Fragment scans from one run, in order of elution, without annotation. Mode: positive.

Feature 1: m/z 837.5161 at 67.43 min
184.073: 999
773.541: 355
761.500: 101
521.258: 91
653.545: 75
207.997: 65
287.852: 27
277.925: 26
419.005: 25
787.458: 25
140.178: 24
232.973: 23

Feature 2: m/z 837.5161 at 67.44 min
658.740: 999
791.655: 476
820.937: 342
779.777: 260
795.733: 246
676.708: 189
761.688: 160
820.132: 134
653.669: 114
541.843: 93
208.095: 81
532.638: 74
748.016: 73
792.609: 73
810.619: 72
554.328: 65
223.992: 51
671.672: 44
437.286: 40
655.810: 37
341.228: 36
652.667: 36
728.414: 35
755.701: 32
479.290: 29
382.283: 27
821.756: 26
511.624: 24
514.410: 21

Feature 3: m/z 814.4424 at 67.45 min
184.073: 999
674.517: 777
164.008: 368
281.160: 330
692.674: 288
555.059: 258
382.776: 246
599.610: 242
528.401: 238
244.264: 236
109.981: 234
612.856: 228
177.925: 212

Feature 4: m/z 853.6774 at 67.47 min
835.873: 999
833.389: 349
278.924: 273
837.690: 199
577.397: 193
817.906: 191
793.626: 186
499.443: 172
451.199: 158
770.007: 157
737.320: 129
559.596: 127
401.232: 127
571.632: 119
503.206: 95
551.365: 94
271.280: 88
683.838: 87
836.875: 79
779.128: 21

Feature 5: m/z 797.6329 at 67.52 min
797.634: 999
197.080: 812
198.084: 384
199.085: 83
109.101: 43
766.613: 40
95.085: 37
123.117: 32
149.132: 29
163.148: 27
765.608: 25
121.101: 25
215.179: 21
150.136: 18
135.117: 18
237.112: 17
189.164: 17

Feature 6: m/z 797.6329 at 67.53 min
765.728: 999
197.109: 853
198.050: 574
601.618: 518
617.626: 468
613.682: 385
755.736: 306
246.043: 305
598.920: 284
415.180: 272
599.594: 245
545.419: 228
561.331: 222
407.679: 218
645.656: 213
633.645: 203
427.187: 194
611.733: 193
436.355: 192
435.330: 182
687.634: 179
475.449: 177
715.495: 161
701.687: 161
456.211: 158
766.724: 156
238.195: 155
266.193: 152
283.268: 152
515.386: 152
409.290: 151
671.683: 145
621.466: 144
548.361: 141
780.598: 140
470.286: 138

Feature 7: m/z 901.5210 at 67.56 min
901.526: 999
244.038: 288
356.017: 164
312.100: 125
184.073: 67
175.975: 55
461.124: 54
249.112: 46
424.080: 27
380.163: 21
379.155: 18
311.092: 17
358.033: 15
529.188: 14
869.497: 13
310.084: 11
613.246: 11
447.218: 10
597.250: 10
815.489: 10
560.205: 8
185.077: 8
243.029: 8
491.133: 8
583.342: 8
515.279: 8
174.967: 7
681.308: 7
749.369: 7
843.486: 7
651.406: 7
274.970: 6
492.140: 6
378.148: 6

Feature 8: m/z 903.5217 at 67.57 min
871.728: 999

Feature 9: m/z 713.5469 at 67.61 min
196.971: 999
681.600: 263
695.621: 218
517.505: 190
577.320: 185
617.541: 174
631.424: 151
629.559: 122
529.516: 117
563.584: 111
696.545: 109
515.409: 88
503.613: 82
483.419: 79
461.350: 75
509.591: 74
657.462: 74
549.477: 73
299.834: 73
439.461: 71
589.437: 71
407.262: 71
551.458: 70
671.648: 70
421.421: 69
412.391: 66
523.568: 65
241.110: 62
552.762: 60
379.270: 60
215.193: 59
413.267: 55
345.342: 55
537.456: 54
344.300: 53
575.380: 53

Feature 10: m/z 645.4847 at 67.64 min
196.991: 999
613.505: 202
627.615: 178
449.463: 168
549.491: 134
435.471: 110
563.458: 102
461.441: 94
535.359: 93
575.418: 71
237.147: 67
521.435: 62
481.307: 58
393.355: 55
589.495: 52
379.403: 49
509.342: 45
495.309: 42
231.273: 42
447.366: 42
203.134: 41
154.072: 41
229.142: 39
339.253: 39
523.416: 38
453.334: 35
367.402: 34
169.126: 34
271.300: 33
269.277: 33
407.333: 32
173.114: 31
337.333: 31
399.301: 30
257.229: 30
455.369: 30

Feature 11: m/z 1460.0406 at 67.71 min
851.490: 999
883.474: 802
871.501: 498
1441.340: 463
878.506: 442
1442.556: 439
877.672: 379
1415.769: 349
1423.456: 316
625.828: 305
853.403: 291
833.724: 279
579.504: 276
1400.254: 262
601.647: 260
1399.304: 259
1359.244: 241
987.388: 240
623.620: 238
1075.733: 231
911.580: 230
1165.126: 227
631.521: 226
837.443: 212
1319.086: 193
824.680: 187
849.624: 186
835.535: 185
580.675: 179
859.528: 178
923.528: 176
1025.987: 176
984.885: 174
867.607: 172
607.601: 171
1065.837: 170

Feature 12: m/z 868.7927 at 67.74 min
850.890: 999
812.797: 128
755.483: 110
836.600: 109
838.438: 101
424.404: 96
854.246: 86
603.624: 85
503.393: 85
525.496: 80
637.544: 76
782.064: 75
344.273: 73
804.820: 73
431.935: 72
284.276: 71
454.443: 69
538.645: 68
375.458: 61
746.755: 58
468.480: 57
444.287: 56
866.565: 54
470.547: 53
788.555: 51
443.406: 47
611.704: 45
602.298: 42
261.292: 31
184.039: 31
274.968: 30
825.661: 25

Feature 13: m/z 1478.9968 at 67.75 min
274.969: 999
601.518: 192
603.534: 182
604.536: 169
602.521: 142
256.958: 104
95.086: 68
265.252: 66
275.972: 56
577.517: 53
578.522: 41
109.101: 37
121.101: 36
135.117: 34
176.992: 33
1297.896: 30
627.530: 28
195.002: 27
247.242: 25
149.133: 22
628.538: 21
111.117: 21

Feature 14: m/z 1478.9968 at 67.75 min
875.419: 999
877.484: 840
878.486: 459
876.478: 414
601.527: 273
603.535: 270
901.480: 257
602.513: 185
902.455: 168
851.518: 166
604.545: 135
852.549: 127
627.586: 69
577.566: 59
859.439: 38
578.572: 36
900.506: 35
600.768: 29
879.524: 29
899.503: 28
857.563: 26
853.593: 26
903.550: 25
873.588: 25
860.578: 22

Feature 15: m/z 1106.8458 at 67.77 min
1089.087: 999
1047.900: 944
1079.639: 857
923.821: 687
820.776: 472
526.413: 369
498.362: 329
746.638: 278
1088.111: 246
1047.052: 234
530.453: 207
544.474: 167
691.710: 167
781.771: 164
1070.734: 163
1062.962: 159
456.859: 145
1090.047: 144
725.582: 134
663.454: 120
1058.988: 116
778.330: 114
802.761: 112
925.045: 106
722.549: 103
1032.903: 100
825.938: 96
1062.357: 96
605.465: 93
670.632: 90
850.351: 89
517.569: 86
496.815: 85
993.031: 85
683.333: 84
946.697: 84

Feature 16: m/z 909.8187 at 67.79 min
657.260: 999
891.885: 757
892.757: 501
851.956: 482
881.294: 398
627.277: 373
551.289: 351
766.913: 290
642.786: 240
655.496: 215
716.766: 186
571.689: 181
519.577: 171
673.433: 169
453.480: 157
713.880: 147
894.292: 145
796.143: 144
439.492: 142
503.031: 137
184.132: 133
462.411: 129
603.673: 127
762.558: 125
671.257: 123
515.533: 121
545.414: 117
717.456: 117
251.121: 115
721.673: 111
837.802: 110
890.980: 92
473.366: 91
598.493: 72
869.086: 59
889.844: 53

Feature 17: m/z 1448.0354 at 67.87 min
874.607: 999
871.571: 979
873.608: 953
872.698: 913
851.523: 846
823.526: 665
849.485: 367
573.422: 311
578.685: 298
881.476: 271
875.567: 263
900.613: 257
850.502: 252
899.841: 219
824.476: 199
1188.032: 168
794.277: 165
1194.874: 151
833.568: 150
1290.381: 149
806.445: 148
754.551: 146
598.777: 145
1087.043: 142
1391.308: 135
812.395: 130
1386.325: 129
625.721: 126
600.758: 125
828.342: 124
626.856: 120
804.680: 112
575.817: 110
898.363: 109
966.836: 105
838.556: 104

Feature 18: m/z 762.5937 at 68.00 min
183.994: 999
185.080: 83
186.062: 36
621.743: 26
744.044: 22

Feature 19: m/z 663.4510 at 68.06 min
495.265: 999
439.203: 532
383.140: 132
551.328: 122
95.085: 91
109.101: 60
97.101: 37
123.117: 28
125.059: 23

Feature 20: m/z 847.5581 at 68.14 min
367.359: 999
395.448: 931
339.309: 739
591.785: 310
595.417: 302
594.264: 276
507.464: 234
423.460: 224
353.338: 201
509.380: 169
425.188: 160
705.864: 152
651.678: 143
564.091: 142
775.615: 134
593.296: 131
633.466: 129
829.765: 128
637.432: 128
481.546: 127
749.927: 119
580.985: 114
811.899: 106
592.641: 106
663.630: 104
463.520: 103
495.390: 102
746.466: 99
573.577: 98
581.802: 90
643.621: 89
399.270: 86
435.824: 85
752.286: 82
519.231: 78
669.386: 77

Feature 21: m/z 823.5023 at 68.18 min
805.967: 999
643.655: 793
763.891: 289
639.699: 252
791.626: 223
774.102: 192
655.805: 187
661.858: 185
710.362: 167
602.773: 166
557.705: 162
567.648: 154
579.689: 143
570.451: 136
595.586: 125
696.352: 118
689.700: 99
367.329: 95
683.302: 95

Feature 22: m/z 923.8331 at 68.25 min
906.074: 999
650.583: 691
649.694: 688
627.591: 433
905.250: 405
863.265: 257
865.600: 231
641.242: 197
603.649: 191
794.953: 173
864.839: 155
278.930: 149
896.102: 144
784.218: 141
738.547: 132
881.042: 125
671.261: 122
639.299: 116
881.777: 116
594.417: 114
887.856: 113
665.374: 111
854.146: 106
669.583: 86
815.831: 85
883.107: 81
296.943: 75
825.939: 71
837.769: 71
921.748: 68
906.890: 65
809.858: 64
863.960: 63
907.761: 62
601.490: 58
893.206: 57

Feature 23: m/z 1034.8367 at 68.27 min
769.651: 999
1016.928: 967
777.623: 609
749.787: 589
505.477: 559
616.769: 474
768.654: 418
850.939: 364
1015.939: 250
979.990: 212
973.895: 212
974.862: 186
932.006: 185
617.664: 184
884.472: 174
578.583: 172
634.663: 159
794.701: 155
504.372: 149
776.624: 146
522.944: 140
589.768: 140
1017.932: 137
770.634: 136
748.748: 134
586.385: 133
817.870: 130
651.610: 123
391.334: 119
851.651: 115
998.053: 112
960.741: 109
694.805: 108
756.405: 108
786.617: 107
486.537: 104

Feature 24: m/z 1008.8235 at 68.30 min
990.434: 999
769.776: 873
991.077: 846
769.025: 501
946.125: 454
952.765: 361
972.990: 355
962.977: 327
952.037: 311
880.734: 277
949.495: 272
934.076: 208
992.390: 202
770.747: 200
948.643: 174
549.613: 156
809.421: 154
478.386: 149
683.978: 149
928.072: 139
998.762: 137
874.006: 136
480.570: 136
511.567: 134
597.382: 123
595.294: 119
841.790: 118
964.066: 117
754.462: 117
756.384: 115
726.945: 113
452.490: 109
951.303: 107
627.649: 107
644.583: 103
584.185: 103

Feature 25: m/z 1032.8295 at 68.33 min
972.831: 999
768.647: 884
504.278: 570
999.942: 434
750.616: 348
776.734: 324
794.670: 278
1014.993: 226
849.957: 218
1015.878: 190
973.784: 169
704.175: 133
522.451: 130
465.423: 126
1013.893: 115
616.704: 108
448.879: 107
849.016: 106
847.806: 96
437.178: 94
971.758: 90
950.783: 81
961.949: 81
898.187: 71
478.546: 69
817.227: 69
705.352: 60
689.749: 56
793.750: 54
944.103: 53
847.009: 53
720.537: 52
766.576: 50
479.265: 50
701.419: 47
792.473: 47

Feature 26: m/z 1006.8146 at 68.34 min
768.579: 999
478.379: 463
823.796: 283
750.580: 235
988.937: 207
769.194: 148
788.571: 134
701.351: 106
616.701: 105
961.067: 99
978.204: 92
589.765: 91
466.440: 87
752.591: 81
481.520: 80
969.992: 78
765.376: 75
625.553: 75
952.039: 74
907.862: 73
521.647: 72
830.689: 71
749.523: 68
702.380: 66
751.396: 66
687.459: 63
496.395: 62
833.812: 59
678.365: 58
480.530: 56
975.538: 56
971.094: 51
473.223: 51
353.167: 49
453.245: 48
214.913: 48

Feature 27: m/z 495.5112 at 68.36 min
439.194: 999
313.310: 471
383.429: 434
397.476: 411
355.370: 373
285.336: 366
369.389: 331
341.392: 303
299.339: 282
257.219: 239
411.457: 223
475.656: 215
425.476: 188
149.176: 135
440.189: 128
237.221: 122
209.203: 113
195.226: 112
279.346: 107
363.430: 104
167.122: 99
321.346: 94
419.480: 93
177.166: 91
307.378: 91
153.059: 90
163.208: 87
265.319: 85
215.148: 80
227.210: 73
219.228: 67
269.292: 66
213.189: 63
201.106: 63
283.225: 62
335.305: 62

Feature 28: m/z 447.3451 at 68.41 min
289.130: 999
141.070: 731
307.179: 394
429.323: 142
148.960: 100
288.181: 45
430.240: 40
251.133: 34
335.170: 25
321.282: 25
312.256: 25
111.947: 23

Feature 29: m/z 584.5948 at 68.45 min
566.441: 999
492.367: 369
512.476: 361
254.272: 331
449.372: 299
552.478: 291
571.072: 277
502.538: 266
526.592: 256
548.821: 239
383.278: 237
540.566: 223
205.892: 217
577.130: 214
479.751: 207
238.259: 198
527.310: 193
486.303: 178
398.410: 128
473.678: 115
356.392: 103

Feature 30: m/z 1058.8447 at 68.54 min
999.854: 999
820.698: 634
806.738: 447
804.750: 402
1041.002: 401
776.654: 388
846.578: 353
504.451: 347
998.853: 322
794.562: 318
478.441: 312
409.004: 280
918.350: 263
1031.030: 234
802.724: 228
1016.087: 212
1014.820: 186
988.656: 185
875.712: 160
616.828: 158
1027.021: 155
470.354: 151
874.843: 138
496.577: 127
1039.985: 126
805.560: 125
1017.622: 118
728.333: 114
651.824: 112
522.420: 110
597.149: 110
730.557: 108
904.658: 97
634.828: 93
797.092: 88
618.702: 87

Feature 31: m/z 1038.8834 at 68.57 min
1020.772: 999
1004.001: 233
1021.896: 231
1010.261: 176
985.846: 172
951.035: 167
1002.839: 164
897.889: 154
975.887: 140
979.247: 104
772.310: 88
958.170: 88
821.873: 87
775.020: 83
1000.423: 83
404.129: 79
1023.041: 78
413.078: 74
890.111: 72
1024.642: 69
764.656: 68
621.710: 67
953.106: 58
961.778: 58
479.521: 57
863.737: 56
625.437: 56
451.489: 55
848.305: 52
876.962: 52
553.493: 52
833.481: 51
499.792: 51
620.791: 50
577.605: 50
997.968: 49

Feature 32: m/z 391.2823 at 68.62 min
279.116: 999
149.007: 813
261.050: 302
113.137: 257
166.999: 165
373.313: 163
331.217: 50
251.160: 31
163.105: 20

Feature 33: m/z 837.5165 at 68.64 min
464.463: 999
446.455: 544
791.545: 476
653.625: 379
463.510: 332
761.519: 249
821.711: 214
820.989: 156
445.388: 149
339.937: 137
779.688: 59
652.583: 52
740.568: 44
819.881: 44
183.968: 32
340.973: 30
773.609: 30

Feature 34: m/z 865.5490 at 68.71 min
847.812: 999
806.785: 487
360.061: 372
829.707: 366
835.478: 236
711.581: 235
727.703: 193
613.549: 188
654.958: 159
659.901: 154
549.515: 154
591.547: 152
405.420: 130
709.521: 119
832.968: 117
837.917: 116
277.168: 115
459.453: 111
197.016: 99
846.875: 94
445.507: 89
393.313: 85
707.621: 81
497.159: 78
645.681: 71

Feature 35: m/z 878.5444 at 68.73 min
604.640: 999
604.010: 258
597.697: 135
835.533: 115
820.693: 108
599.198: 107
276.049: 106
787.596: 106
745.668: 101
860.196: 84
846.710: 82
459.404: 77
788.949: 76
626.349: 73
605.487: 73
640.602: 66
794.688: 66
709.404: 58
791.368: 54
738.994: 52
539.462: 49
731.787: 47
641.261: 47
610.542: 45
479.461: 43
876.795: 40
606.309: 40
818.044: 39
763.781: 37
602.625: 35
513.269: 32
608.355: 31
439.668: 30
380.288: 30
462.690: 28
733.819: 28

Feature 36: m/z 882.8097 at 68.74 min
795.484: 999
184.073: 579
207.998: 559
278.941: 551
741.441: 387
507.512: 290
569.911: 198
549.677: 192
809.467: 190
93.051: 185
389.989: 181
675.629: 180
442.964: 177
278.244: 171
401.993: 168
149.853: 167
599.832: 160
599.755: 159

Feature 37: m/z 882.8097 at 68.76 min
795.624: 999
864.875: 767
697.526: 535
507.614: 429
428.432: 393
865.854: 382
600.391: 337
800.893: 323
793.207: 264
735.403: 214
548.641: 204
810.642: 200
784.604: 171
605.887: 170
624.645: 169
613.375: 164
221.181: 157
238.954: 153
279.142: 137
837.055: 130
274.026: 119
742.483: 106
574.479: 103
598.298: 101
822.721: 98
423.267: 72
309.294: 69

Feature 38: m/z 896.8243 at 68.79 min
837.566: 999
879.024: 980
878.234: 897
711.557: 859
809.493: 535
838.692: 426
623.611: 406
879.870: 394
751.529: 380
671.724: 367
786.750: 321
348.311: 295
405.369: 292
819.081: 277
776.822: 262
643.333: 243
437.746: 237
297.296: 231
798.585: 226
501.039: 216
461.529: 213
605.725: 203
851.192: 202
424.395: 182
854.011: 179
597.691: 166
601.539: 160
363.278: 158
413.981: 148
859.986: 137
713.634: 136
736.809: 124
617.462: 117
614.048: 117
208.035: 105
507.376: 94

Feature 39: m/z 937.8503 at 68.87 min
920.470: 999
919.794: 854
921.275: 638
908.581: 583
685.252: 470
909.225: 465
901.462: 436
655.741: 364
457.461: 307
888.734: 286
479.502: 279
656.384: 276
855.812: 241
804.564: 240
632.748: 232
915.665: 228
684.458: 219
767.219: 219
298.110: 214
686.216: 185
652.514: 183
857.903: 179
826.134: 176
528.364: 175
312.277: 164
405.271: 162
279.185: 159
865.809: 155
471.558: 150
871.546: 147
301.238: 146
813.797: 142
895.789: 141
805.650: 136
617.391: 136
553.601: 133

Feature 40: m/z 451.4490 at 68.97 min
397.389: 999
377.428: 123
379.294: 89
433.459: 67
359.399: 47
361.424: 34
434.249: 33
195.217: 29
237.207: 28

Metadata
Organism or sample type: Mus musculus
Acquired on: LTQ Orbitrap Velos
Sample: strain: C57BL/6J; method: LC-MS/MS lipidomics, positive mode, C18 150 mm; treatment: West Nile virus E218A mutant; time: 2 days; extract: MPLEx chloroform/methanol, lipid phase; material: brain cortex
Project: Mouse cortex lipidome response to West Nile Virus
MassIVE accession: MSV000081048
